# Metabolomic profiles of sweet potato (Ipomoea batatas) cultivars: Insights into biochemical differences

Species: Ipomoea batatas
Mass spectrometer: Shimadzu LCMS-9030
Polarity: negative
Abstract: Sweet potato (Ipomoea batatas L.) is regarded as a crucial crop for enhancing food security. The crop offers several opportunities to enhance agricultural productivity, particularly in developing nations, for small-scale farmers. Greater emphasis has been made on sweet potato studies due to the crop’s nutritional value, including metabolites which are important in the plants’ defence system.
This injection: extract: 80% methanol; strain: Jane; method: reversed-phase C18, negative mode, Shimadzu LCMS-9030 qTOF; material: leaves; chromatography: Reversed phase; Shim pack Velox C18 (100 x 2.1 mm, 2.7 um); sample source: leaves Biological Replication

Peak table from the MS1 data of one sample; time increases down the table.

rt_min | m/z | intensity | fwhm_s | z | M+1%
0.49 | 160.8418 | 1.2e3 | 1 | - | -
0.49 | 162.8388 | 1.2e3 | 1 | - | -
0.50 | 226.9658 | 2.0e3 | 1 | - | -
0.50 | 275.9065 | 1.2e3 | 2 | - | -
0.50 | 408.9341 | 1.2e3 | 1 | - | -
0.50 | 304.9092 | 1.1e3 | 2 | - | -
0.50 | 458.9033 | 1.2e3 | 1 | - | -
0.50 | 322.9416 | 2.6e3 | 1 | - | -
0.50 | 340.9463 | 2.0e3 | 2 | - | -
0.50 | 418.8901 | 1.8e3 | 2 | - | -
0.50 | 389.8869 | 1.3e3 | 2 | - | -
0.50 | 263.9312 | 1.3e3 | 2 | - | -
0.50 | 382.9253 | 1.3e3 | 1 | - | -
0.50 | 392.9155 | 1.1e3 | 1 | - | -
0.51 | 376.9108 | 2.1e3 | 2 | - | -
0.51 | 494.9085 | 2.1e3 | 2 | - | -
0.51 | 378.9089 | 1.8e3 | 2 | 1 | 37
0.51 | 496.9068 | 1.6e3 | 2 | 1 | 40
0.51 | 454.9271 | 1.2e3 | 1 | - | -
0.51 | 458.8714 | 1.2e3 | 2 | - | -
0.51 | 262.9300 | 4.2e3 | 2 | - | -
0.51 | 264.9276 | 2.8e3 | 2 | 1 | 26
0.51 | 495.9081 | 1.8e3 | 1 | - | -
0.51 | 541.9043 | 3.1e3 | 2 | - | -
0.51 | 626.8881 | 1.9e3 | 2 | - | -
0.51 | 558.9104 | 1.7e3 | 1 | - | -
0.51 | 655.8869 | 1.2e3 | 2 | - | -
0.51 | 559.9124 | 1.1e3 | 1 | - | -
0.52 | 542.9006 | 4.3e3 | 1 | 1 | 54
0.52 | 514.9044 | 3.7e3 | 2 | 1 | 53
0.52 | 402.9172 | 3.0e3 | 3 | 1 | 43
0.52 | 628.8872 | 2.4e3 | 1 | 1 | 59
0.52 | 560.9092 | 1.7e3 | 1 | - | -
0.52 | 656.8834 | 1.5e3 | 2 | - | -
0.52 | 730.8792 | 1.5e3 | 1 | 1 | 70
0.52 | 654.8837 | 1.5e3 | 1 | - | -
0.52 | 644.8952 | 1.4e3 | 1 | - | -
0.52 | 702.8869 | 1.2e3 | 1 | - | -
0.52 | 490.8959 | 1.1e3 | 1 | - | -
0.52 | 488.9028 | 1.1e3 | 2 | - | -
0.52 | 616.8992 | 1.1e3 | 1 | - | -
0.52 | 512.9051 | 4.1e3 | 1 | - | -
0.52 | 588.9053 | 3.0e3 | 1 | 1 | 46
0.52 | 513.9064 | 2.8e3 | 2 | - | -
0.52 | 586.9056 | 2.7e3 | 2 | - | -
0.52 | 587.9063 | 2.0e3 | 1 | - | -
0.52 | 788.8697 | 1.8e3 | 1 | - | -
0.52 | 760.8750 | 1.7e3 | 1 | 1 | 56
0.52 | 627.8868 | 1.7e3 | 1 | - | -
0.52 | 902.8516 | 1.5e3 | 1 | 1 | 68
0.52 | 786.8663 | 1.2e3 | 1 | - | -
0.52 | 391.9372 | 1.1e3 | 2 | - | -
0.53 | 359.9459 | 3.9e3 | 2 | - | -
0.53 | 816.8595 | 1.2e3 | 1 | - | -
0.53 | 670.8661 | 2.5e3 | 1 | 1 | 68
0.53 | 288.9366 | 1.6e3 | 3 | - | -
0.53 | 645.8707 | 1.4e3 | 1 | - | -
0.53 | 728.8296 | 1.4e3 | 2 | - | -
0.53 | 444.9043 | 3.5e3 | 1 | 1 | 37
0.53 | 510.8816 | 2.9e3 | 1 | 1 | 54
0.53 | 560.8844 | 1.7e3 | 1 | - | -
0.53 | 624.8641 | 1.4e3 | 1 | - | -
0.54 | 642.8453 | 3.1e3 | 1 | - | -
0.54 | 443.9068 | 3.1e3 | 1 | - | -
0.54 | 276.9558 | 2.9e3 | 3 | - | -
0.54 | 640.8456 | 2.9e3 | 1 | - | -
0.54 | 526.8649 | 2.8e3 | 1 | 1 | 47
0.54 | 470.9017 | 2.8e3 | 1 | 1 | 46
0.54 | 396.9001 | 2.7e3 | 1 | - | -
0.54 | 670.8469 | 2.7e3 | 1 | - | -
0.54 | 398.8982 | 1.8e3 | 2 | - | -
0.54 | 668.8445 | 1.6e3 | 1 | - | -
0.54 | 756.8315 | 1.6e3 | 2 | - | -
0.54 | 669.8451 | 1.2e3 | 1 | - | -
0.54 | 725.8088 | 1.1e3 | 1 | - | -
0.54 | 476.8585 | 1.9e3 | 1 | - | -
0.54 | 612.8313 | 1.8e3 | 1 | - | -
0.54 | 594.8449 | 1.8e3 | 1 | - | -
0.54 | 397.9028 | 1.4e3 | 1 | - | -
0.54 | 478.8579 | 1.2e3 | 1 | - | -
0.54 | 708.8239 | 1.1e3 | 1 | - | -
0.54 | 356.9206 | 3.2e3 | 1 | 1 | 32
0.54 | 638.8249 | 2.9e3 | 1 | 1 | 46
0.54 | 424.9080 | 2.7e3 | 1 | - | -
0.54 | 722.7853 | 2.1e3 | 1 | 1 | 51
0.54 | 444.8802 | 2.0e3 | 1 | - | -
0.54 | 560.8202 | 1.8e3 | 1 | - | -
0.54 | 362.8792 | 1.8e3 | 1 | - | -
0.54 | 508.8706 | 1.5e3 | 1 | - | -
0.54 | 592.8325 | 1.4e3 | 1 | - | -
0.54 | 562.8181 | 1.3e3 | 1 | - | -
0.54 | 730.7423 | 1.2e3 | 1 | - | -
0.55 | 608.8047 | 3.4e3 | 1 | 1 | 33
0.55 | 446.8397 | 2.6e3 | 1 | - | -
0.55 | 646.7804 | 1.9e3 | 1 | - | -
0.55 | 278.9162 | 1.5e3 | 2 | - | -
0.55 | 644.7820 | 1.4e3 | 1 | - | -
0.55 | 130.9832 | 1.1e3 | 3 | - | -
0.55 | 336.1301 | 1.1e3 | 2 | - | -
0.55 | 226.9658 | 2.4e3 | 1 | - | -
0.55 | 248.8972 | 2.1e3 | 1 | - | -
0.55 | 530.8025 | 1.8e3 | 1 | - | -
0.55 | 692.7665 | 1.8e3 | 1 | - | -
0.55 | 394.8901 | 1.7e3 | 2 | - | -
0.55 | 614.7626 | 1.7e3 | 1 | - | -
0.55 | 694.7684 | 1.5e3 | 1 | - | -
0.55 | 310.9272 | 1.4e3 | 1 | - | -
0.55 | 448.8369 | 1.3e3 | 1 | - | -
0.55 | 616.7623 | 1.2e3 | 1 | - | -
0.55 | 532.7991 | 1.2e3 | 1 | - | -
0.55 | 598.7827 | 1.1e3 | 1 | - | -
0.55 | 382.1357 | 2.9e3 | 2 | 1 | 26
0.55 | 416.8224 | 2.2e3 | 1 | - | -
0.55 | 332.8601 | 1.7e3 | 2 | - | -
0.55 | 494.8248 | 1.3e3 | 1 | - | -
0.55 | 698.7244 | 1.2e3 | 1 | - | -
0.55 | 700.7214 | 1.1e3 | 1 | - | -
0.56 | 296.8822 | 2.2e3 | 2 | - | -
0.56 | 500.7832 | 1.6e3 | 1 | - | -
0.56 | 302.8404 | 1.5e3 | 2 | - | -
0.56 | 232.9107 | 1.3e3 | 1 | - | -
0.56 | 180.9258 | 1.3e3 | 1 | - | -
0.56 | 400.8347 | 2.3e3 | 1 | - | -
0.56 | 401.0166 | 2.2e3 | 2 | - | -
0.56 | 402.8316 | 1.6e3 | 1 | - | -
0.56 | 319.0541 | 1.1e3 | 2 | - | -
0.56 | 380.8451 | 1.5e3 | 2 | - | -
0.57 | 104.0349 | 1.6e3 | 2 | - | -
0.57 | 220.0825 | 3.6e3 | 3 | - | -
0.57 | 545.1130 | 2.6e3 | 2 | - | -
0.57 | 131.0455 | 1.1e3 | 3 | - | -
0.58 | 113.0240 | 1.4e3 | 4 | - | -
0.58 | 415.1458 | 3.8e3 | 3 | 1 | 23
0.58 | 555.0369 | 1.5e3 | 2 | - | -
0.58 | 284.0989 | 1.2e3 | 2 | - | -
0.58 | 191.1526 | 1.8e3 | 1 | - | -
0.58 | 146.0453 | 1.8e3 | 6 | - | -
0.58 | 259.0386 | 1.7e3 | 1 | - | -
0.58 | 143.0347 | 1.4e3 | 4 | - | -
0.58 | 253.0929 | 1.2e3 | 4 | - | -
0.58 | 545.0090 | 1.2e3 | 2 | - | -
0.59 | 461.0473 | 4.2e3 | 2 | 1 | 20
0.59 | 299.0983 | 1.8e3 | 28 | - | -
0.59 | 264.9888 | 1.6e3 | 3 | - | -
0.59 | 334.0575 | 1.5e3 | 2 | - | -
0.60 | 460.1669 | 1.9e3 | 1 | - | -
0.60 | 180.0593 | 1.8e3 | 11 | - | -
0.60 | 473.1619 | 1.5e3 | 2 | - | -
0.60 | 119.0345 | 1.5e3 | 8 | - | -
0.60 | 425.0714 | 1.2e3 | 2 | - | -
0.60 | 537.0641 | 1.1e3 | 1 | - | -
0.60 | 486.2199 | 4.5e3 | 2 | 1 | 24
0.60 | 217.0302 | 3.9e3 | 9 | - | -
0.60 | 446.1525 | 3.0e3 | 2 | - | -
0.60 | 447.1365 | 1.9e3 | 1 | - | -
0.60 | 431.1409 | 1.6e3 | 3 | - | -
0.60 | 523.0450 | 1.3e3 | 2 | - | -
0.60 | 534.2857 | 1.2e3 | 2 | - | -
0.60 | 376.0662 | 1.2e3 | 2 | - | -
0.60 | 401.1305 | 3.9e3 | 2 | 1 | 15
0.60 | 395.0601 | 2.7e3 | 3 | - | -
0.60 | 488.1628 | 2.2e3 | 3 | - | -
0.60 | 367.1061 | 2.0e3 | 1 | - | -
0.60 | 149.0451 | 1.8e3 | 8 | - | -
0.60 | 277.0330 | 1.4e3 | 8 | - | -
0.60 | 491.1626 | 1.3e3 | 1 | - | -
0.60 | 451.0951 | 1.2e3 | 2 | - | -
0.60 | 617.1336 | 1.1e3 | 3 | - | -
0.61 | 415.0418 | 2.9e3 | 7 | - | -
0.61 | 607.1057 | 2.3e3 | 5 | 1 | 34
0.61 | 695.2257 | 1.6e3 | 4 | - | -
0.61 | 437.0717 | 1.4e3 | 5 | - | -
0.61 | 191.1305 | 2.4e3 | 1 | - | -
0.61 | 383.2360 | 2.0e3 | 5 | - | -
0.61 | 533.7423 | 1.7e3 | 1 | 1 | 45
0.61 | 533.4841 | 1.1e3 | 2 | - | -
0.61 | 533.9130 | 1.1e3 | 2 | - | -
0.61 | 242.0516 | 1.7e3 | 9 | - | -
0.61 | 191.5072 | 1.2e3 | 4 | - | -
0.62 | 385.1252 | 4.0e3 | 6 | - | -
0.62 | 353.1093 | 1.8e3 | 6 | - | -
0.62 | 191.2979 | 1.7e3 | 4 | - | -
0.62 | 533.8957 | 1.6e3 | 2 | - | -
0.62 | 489.1813 | 1.6e3 | 5 | - | -
0.62 | 597.1534 | 1.3e3 | 2 | - | -
0.62 | 533.4224 | 2.0e3 | 1 | - | -
0.62 | 534.0499 | 1.1e3 | 2 | 2 | 65
0.63 | 521.1721 | 1.1e3 | 4 | - | -
0.63 | 380.0869 | 2.4e3 | 6 | 1 | 35
0.63 | 534.7736 | 1.2e3 | 4 | - | -
0.63 | 445.1205 | 1.1e3 | 6 | - | -
0.64 | 478.1422 | 2.6e3 | 6 | - | -
0.64 | 337.0779 | 2.1e3 | 7 | - | -
0.64 | 475.1311 | 3.3e3 | 6 | 1 | 28
0.64 | 191.3478 | 1.7e3 | 6 | - | -
0.64 | 539.1386 | 1.1e3 | 6 | - | -
0.64 | 507.1574 | 3.4e3 | 4 | - | -
0.64 | 267.0722 | 2.1e3 | 9 | - | -
0.64 | 191.3826 | 1.7e3 | 7 | - | -
0.64 | 237.0613 | 1.6e3 | 8 | - | -
